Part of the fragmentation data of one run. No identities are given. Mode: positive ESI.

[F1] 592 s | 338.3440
**major (> 15 %)** 338.3468
**minor (≤ 15 %)** 157.9604, 83.0841, 140.0729, 163.1564, 135.0032, 95.0854, 129.0414, 156.1386, 261.2637, 123.1160, 267.9660, 318.1256, 167.0335, 328.1987, 111.1023, 280.2841, 322.3171

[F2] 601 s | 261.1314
**major (> 15 %)** 135.0066, 84.0681, 178.1141, 211.0251, 215.9675, 219.1183, 104.9918, 254.9146, 245.1630, 243.8840

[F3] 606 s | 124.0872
**major (> 15 %)** 124.0876
**minor (≤ 15 %)** 123.0562, 123.0882, 123.0288, 124.0418, 124.0540

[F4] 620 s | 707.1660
**major (> 15 %)** 184.0732, 707.1716, 300.0620
**minor (≤ 15 %)** 357.0732, 225.0470, 299.0728, 286.0165, 355.0670, 704.2164, 373.0997, 151.0392, 371.0956, 167.0598, 447.1193, 358.0880, 80.0744, 361.0413, 576.9451, 208.9229, 450.2873, 221.0833, 653.1511, 157.1197, 342.2968, 702.8337, 210.0147, 340.2927, 372.1113, 450.8040, 87.0444, 88.0487, 260.1402, 704.5916, 379.8251, 282.9919, 356.0696

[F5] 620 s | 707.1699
**major (> 15 %)** 707.1667, 184.0745, 223.0663
**minor (≤ 15 %)** 372.1075, 300.0653, 185.0733, 357.1022, 355.0804, 704.5173, 479.2633, 298.0952, 209.0312, 704.4982, 705.4529, 190.8991, 225.0458, 292.2914, 377.1949, 359.0258, 362.7910, 616.5140, 686.0466, 233.1754, 299.0335, 305.8056, 406.1327, 135.0029, 269.9970, 282.2097, 343.7676, 693.6121, 115.0761, 255.9399, 266.0255, 286.0072, 315.0932

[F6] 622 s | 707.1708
**major (> 15 %)** 184.0738, 707.1646
**minor (≤ 15 %)** 705.4645, 218.1597, 704.5850, 300.0603, 361.0249, 666.4185, 167.0538, 87.0497, 151.1996, 246.8472, 204.1548, 224.0731, 265.1839, 703.4089, 117.0908, 150.0480, 391.2876, 185.1350, 229.0257, 395.9901, 230.0030, 175.1369, 235.1015, 357.0697, 228.0287, 297.0800, 340.2905, 390.2924, 235.0125, 299.0623, 366.9367, 376.1035, 449.1291, 476.6551

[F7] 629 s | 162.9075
**major (> 15 %)** 162.9081
**minor (≤ 15 %)** 120.0778

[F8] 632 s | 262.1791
**major (> 15 %)** 262.1791, 145.0223, 147.0771, 222.8643, 233.9004, 126.9642, 175.0637
**minor (≤ 15 %)** 80.9477, 165.0858, 238.0131

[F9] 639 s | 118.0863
**major (> 15 %)** 118.0878
**minor (≤ 15 %)** 94.9449, 115.9651, 100.1076

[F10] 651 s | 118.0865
**major (> 15 %)** 118.0875, 116.9718, 117.9610
**minor (≤ 15 %)** 117.0701

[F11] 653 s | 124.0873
**major (> 15 %)** 124.0879
**minor (≤ 15 %)** 116.9720

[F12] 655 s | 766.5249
**major (> 15 %)** 623.5046, 764.5226, 624.5063, 184.0737
**minor (≤ 15 %)** 625.5081, 762.5897, 763.5989, 185.0764, 313.2716, 766.5231, 117.0695, 131.0862, 186.0803, 239.2376

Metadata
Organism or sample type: Mus musculus
Acquired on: Bruker impact HD (Q-TOF)
Preparation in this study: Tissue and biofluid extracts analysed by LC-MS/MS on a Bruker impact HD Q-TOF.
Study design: Metabolomics of maternal and fetal tissues and biofluids in a mouse maternal immune stimulation (MIA) model at embryonic day 17.5. Dams were injected with saline or poly(I:C), and many organs were sampled to study the fetomaternal metabolome and the microbiome's role.
Time: embryonic day 17.5
Study: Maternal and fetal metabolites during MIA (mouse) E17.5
